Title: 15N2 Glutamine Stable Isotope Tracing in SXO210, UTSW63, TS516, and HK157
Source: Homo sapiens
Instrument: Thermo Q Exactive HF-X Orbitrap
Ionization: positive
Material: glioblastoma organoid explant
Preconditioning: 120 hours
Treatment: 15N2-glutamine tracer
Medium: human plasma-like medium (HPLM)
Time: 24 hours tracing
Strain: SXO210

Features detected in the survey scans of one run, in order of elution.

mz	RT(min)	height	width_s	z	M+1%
113.107	13.11	7.4e4	24	-	-
213.094	13.11	6.2e4	16	-	-
224.063	13.11	6.1e4	21	-	-
165.113	13.11	5.8e4	24	-	-
212.113	13.11	5.7e4	18	-	-
212.120	13.11	5.4e4	91	-	-
95.043	13.11	4.8e4	45	-	-
150.078	13.11	3.6e4	43	-	-
162.112	13.13	5.7e5	5	-	-
225.208	13.13	1.6e5	34	-	-
239.149	13.13	6.8e4	31	-	-
110.060	13.13	6.3e4	43	-	-
222.055	13.13	5.5e4	44	-	-
115.095	13.13	5.5e4	8	-	-
210.133	13.15	7.8e4	34	-	-
590.425	13.15	7.5e4	35	-	-
144.065	13.15	5.9e4	22	-	-
347.334	13.15	4.9e4	35	-	-
98.060	13.15	4.8e4	20	-	-
352.971	13.15	4.8e4	24	-	-
240.094	13.15	4.7e4	16	-	-
151.096	13.15	4.7e4	14	-	-
166.086	13.15	4.6e4	25	-	-
158.922	13.15	3.7e4	59	-	-
331.044	13.17	3.7e5	97	-	-
91.054	13.17	2.9e5	59	-	-
160.901	13.17	1.8e5	52	-	-
146.081	13.17	1.0e5	22	-	-
239.105	13.17	9.1e4	9	-	-
226.143	13.17	6.5e4	10	-	-
400.243	13.17	5.1e4	34	-	-
107.089	13.17	4.9e4	25	-	-
558.789	13.17	4.7e4	7	-	-
264.927	13.17	4.5e4	8	-	-
186.149	13.17	3.5e4	20	-	-
149.023	13.19	1.2e6	21	-	-
74.060	13.19	3.3e5	86	-	-
89.071	13.19	1.6e5	95	-	-
354.284	13.19	5.9e4	38	-	-
168.029	13.19	4.9e4	8	-	-
